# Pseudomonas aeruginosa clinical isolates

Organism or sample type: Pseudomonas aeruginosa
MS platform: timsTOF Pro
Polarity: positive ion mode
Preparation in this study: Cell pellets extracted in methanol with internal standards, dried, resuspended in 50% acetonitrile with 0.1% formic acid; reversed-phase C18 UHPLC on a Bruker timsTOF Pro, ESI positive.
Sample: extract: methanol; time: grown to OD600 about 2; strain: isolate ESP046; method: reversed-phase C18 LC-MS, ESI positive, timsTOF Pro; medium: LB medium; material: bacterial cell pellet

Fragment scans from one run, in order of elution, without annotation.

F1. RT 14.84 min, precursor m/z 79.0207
46.9943: 21.09
47.6459: 2.49
48.9731: 10.55
53.0371: 5.80
61.0097: 4.27
62.0187: 9.12
62.9893: 18.60
63.9977: 100.00
64.9673: 3.91
65.9935: 3.32
66.9555: 6.40
68.5004: 17.18
77.0133: 4.62
79.0211: 4.50

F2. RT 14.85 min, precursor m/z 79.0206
46.9943: 7.54
48.9718: 3.09
61.0107: 7.32
62.0170: 10.48
62.9897: 2.71
63.9974: 100.00
64.9735: 4.07
65.4775: 3.47
68.9816: 3.92
74.4832: 3.09
79.0210: 66.60

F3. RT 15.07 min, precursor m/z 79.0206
48.9737: 5.71
61.0103: 19.29
62.0171: 7.87
62.9903: 4.53
63.0177: 4.43
63.9972: 100.00
64.9685: 3.05
64.9962: 3.35
79.0203: 71.73

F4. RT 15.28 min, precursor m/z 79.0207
46.9939: 3.32
48.9738: 3.71
61.0096: 13.77
62.0189: 4.49
62.9893: 12.50
63.5018: 4.79
63.9972: 100.00
79.0206: 42.97

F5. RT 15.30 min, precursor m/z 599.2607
82.9485: 8.01
105.0708: 10.11
113.0587: 12.89
142.9374: 58.89
156.9594: 16.72
172.1190: 12.55
174.1294: 10.80
195.1118: 10.80
211.1469: 6.97
255.9015: 10.11
282.8724: 7.67
308.0908: 6.97
311.1278: 100.00
312.1305: 11.85
314.0543: 7.67
364.8217: 8.71
414.2657: 6.97
599.2690: 16.72

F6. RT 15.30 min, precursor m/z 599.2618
96.9224: 11.85
139.1011: 11.85
139.1121: 14.73
142.9382: 6.65
210.0825: 6.65
228.0980: 5.49
235.0897: 12.72
249.0945: 4.91
311.1249: 100.00
312.1344: 9.54
313.1233: 8.09
313.1398: 5.78
346.1928: 6.07
498.8695: 7.23
508.9272: 12.14
599.2540: 5.20

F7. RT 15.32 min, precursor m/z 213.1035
96.0513: 11.29
109.0652: 12.26
130.0449: 7.10
142.0678: 8.06
144.0772: 10.00
169.0762: 100.00
170.0806: 21.94
173.1108: 13.55
178.0598: 8.71
198.0804: 36.13
213.1017: 98.39

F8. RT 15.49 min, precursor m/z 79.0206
46.9941: 17.87
47.5110: 3.97
48.9739: 17.87
49.4996: 12.16
56.9628: 9.92
61.9807: 8.69
62.9902: 17.61
63.9974: 100.00
64.9761: 7.94
65.4790: 9.92
65.9917: 6.45
67.5106: 11.66

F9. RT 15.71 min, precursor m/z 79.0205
46.9941: 13.38
48.9728: 3.25
51.0226: 3.34
59.9300: 3.81
61.0098: 17.19
62.0194: 3.34
62.9893: 9.48
63.9974: 100.00
69.4861: 4.09
79.0215: 41.63

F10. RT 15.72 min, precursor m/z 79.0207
46.9940: 10.10
48.9729: 7.42
60.9803: 2.76
61.0104: 12.94
62.9902: 11.30
63.9969: 100.00
64.9977: 2.85
77.0397: 2.85
79.0210: 46.17

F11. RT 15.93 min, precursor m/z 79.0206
45.9860: 6.79
46.9947: 3.57
48.9731: 2.87
60.9739: 5.14
61.0103: 14.81
62.0166: 3.31
62.9911: 5.40
63.9975: 100.00
64.9712: 2.70
79.0213: 59.13

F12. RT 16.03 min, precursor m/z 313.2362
81.0709: 19.70
95.0170: 10.99
109.0996: 15.15
115.0365: 11.74
116.0774: 11.36
122.0728: 8.71
136.0738: 9.85
164.9311: 7.20
170.1550: 10.61
183.1714: 7.20
185.1082: 12.88
187.0864: 15.53
235.0760: 10.99
248.9740: 7.20
253.9847: 12.88
254.9337: 10.61
272.1997: 6.06
313.2368: 100.00

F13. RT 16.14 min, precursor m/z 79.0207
45.9858: 2.67
61.0100: 12.05
62.0181: 10.31
62.9903: 3.13
63.9976: 100.00
64.9988: 3.82
77.0372: 4.87
79.0198: 41.94

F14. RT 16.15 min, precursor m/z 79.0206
46.9943: 6.67
61.0102: 21.06
62.0175: 8.07
63.9971: 100.00
65.4788: 3.77
79.0213: 11.14

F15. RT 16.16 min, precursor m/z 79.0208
46.9927: 5.25
48.9731: 13.06
49.0528: 3.57
61.0104: 22.88
62.0183: 19.86
62.9904: 6.25
63.0293: 4.91
63.9970: 100.00
65.4787: 4.57
79.0206: 80.03

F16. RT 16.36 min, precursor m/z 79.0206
46.9934: 7.07
47.9983: 4.95
48.9729: 5.55
61.0104: 11.21
62.0182: 4.04
63.9971: 100.00
65.4784: 4.34
69.4848: 2.53
79.0208: 50.68

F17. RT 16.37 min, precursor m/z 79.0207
46.9964: 2.79
59.9763: 5.00
61.0094: 4.71
62.0174: 12.68
62.9883: 3.94
63.9973: 100.00
65.4789: 3.07
79.0207: 62.84

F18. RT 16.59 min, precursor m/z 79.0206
48.9732: 19.87
48.9835: 6.31
61.0092: 41.97
62.4190: 5.05
63.9979: 100.00
68.9801: 11.36
72.9922: 14.51
79.0228: 16.09

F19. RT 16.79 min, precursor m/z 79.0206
45.9851: 3.68
46.9942: 13.66
48.9729: 4.41
60.4799: 4.83
62.0167: 3.36
62.9890: 10.71
63.9974: 100.00
65.4761: 2.94
79.0213: 31.93

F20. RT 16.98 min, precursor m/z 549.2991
62.9809: 6.04
90.9761: 4.53
94.0284: 5.70
104.9922: 36.57
116.9928: 4.86
131.0082: 4.86
164.1010: 5.54
189.0197: 4.70
201.0659: 4.86
208.9451: 4.53
221.1059: 6.54
230.1118: 5.54
319.2228: 5.20
351.6771: 7.21
379.1707: 100.00
380.1744: 10.24
423.8097: 5.03
549.2980: 21.14

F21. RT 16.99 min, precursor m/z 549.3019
62.9794: 8.54
72.0798: 6.04
94.0400: 7.29
104.9936: 21.04
127.0192: 3.96
149.0203: 12.29
164.9934: 4.38
180.8999: 5.42
193.0965: 5.21
198.1254: 7.09
229.1422: 5.42
276.8890: 5.62
296.6750: 6.87
354.9617: 5.62
379.1693: 100.00
380.1720: 24.17
380.2910: 4.17
549.3014: 19.58

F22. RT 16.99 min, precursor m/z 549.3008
80.9493: 9.39
81.0353: 8.37
90.9761: 7.35
104.9917: 14.70
116.9943: 8.16
119.0101: 6.33
134.0988: 3.67
237.1226: 6.33
327.9366: 7.96
366.2209: 5.51
378.7584: 3.06
379.1725: 100.00
380.1745: 17.14
415.2331: 3.47
549.3041: 21.63

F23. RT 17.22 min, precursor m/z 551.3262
89.0618: 10.72
113.1331: 7.02
128.9548: 6.82
133.0865: 7.02
156.9532: 9.36
182.0419: 4.87
200.1003: 5.07
227.9561: 5.65
312.2244: 3.70
335.2361: 4.29
349.2030: 4.68
422.8461: 3.12
439.2974: 3.51
488.8047: 4.48
493.3251: 3.51
508.8482: 3.90
551.3295: 100.00

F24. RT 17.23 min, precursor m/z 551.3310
89.0595: 9.40
97.9931: 14.25
114.9507: 5.98
121.0290: 7.12
121.0658: 12.54
125.0552: 9.69
136.0663: 8.83
175.1354: 10.25
215.1158: 8.83
247.2044: 5.41
287.1477: 11.11
431.2570: 5.98
435.2208: 4.27
438.9122: 9.12
469.1123: 6.56
470.1785: 5.98
551.3276: 100.00

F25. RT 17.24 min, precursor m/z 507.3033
60.0441: 9.20
88.0444: 8.91
89.0633: 14.83
96.9211: 8.61
123.0814: 9.79
133.0847: 8.91
146.1127: 10.68
178.1162: 10.68
186.0923: 12.16
188.0389: 8.31
247.2085: 13.65
253.9861: 17.50
304.9042: 8.91
312.0450: 6.82
315.1923: 10.39
348.1679: 6.82
363.8322: 8.31
507.3026: 100.00

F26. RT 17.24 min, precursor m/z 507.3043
58.0404: 19.82
89.0604: 14.50
97.0242: 9.77
102.0677: 8.87
171.1388: 9.47
172.1428: 7.69
175.0337: 12.43
241.1819: 5.33
406.3496: 5.03
434.2468: 8.28
507.3046: 100.00

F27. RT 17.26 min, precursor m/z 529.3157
45.0344: 9.04
81.0655: 4.13
89.0609: 10.80
91.0534: 6.88
135.0036: 4.32
156.9527: 7.07
158.9026: 5.30
166.9170: 6.68
200.9585: 6.09
229.1525: 6.68
239.1472: 6.09
267.0228: 6.29
274.1532: 4.71
315.1802: 6.09
418.1814: 4.13
463.0358: 3.34
472.2035: 3.93
529.3148: 100.00

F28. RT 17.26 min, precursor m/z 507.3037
71.0851: 7.93
85.1006: 4.94
89.0578: 6.17
89.0682: 7.06
91.0239: 6.17
132.1046: 4.76
156.0745: 5.64
156.9528: 4.94
171.1357: 6.35
176.0677: 6.17
186.0886: 5.82
219.1741: 5.29
332.8186: 5.29
409.2327: 6.70
452.2309: 6.52
465.2507: 4.94
505.3446: 7.93
507.3033: 100.00

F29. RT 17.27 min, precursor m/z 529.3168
87.0458: 13.49
89.0595: 14.50
89.0720: 6.11
109.1025: 6.62
121.0990: 8.91
136.0627: 6.36
158.9660: 13.23
169.0853: 5.60
190.1052: 9.67
247.2440: 7.12
266.2575: 4.83
268.1558: 8.14
277.0067: 10.18
303.1423: 9.92
315.1821: 5.09
332.9522: 9.16
348.1299: 9.42
529.3123: 100.00

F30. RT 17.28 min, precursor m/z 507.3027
85.1018: 6.82
89.0619: 4.50
91.0549: 4.65
122.0365: 4.96
133.9918: 2.95
149.0983: 4.19
164.9232: 4.34
171.1362: 5.12
209.0605: 3.88
216.1396: 3.26
226.9556: 3.41
268.1201: 5.58
291.2367: 3.26
372.1599: 3.10
403.1357: 4.81
463.2448: 5.27
463.2792: 5.43
507.3024: 100.00
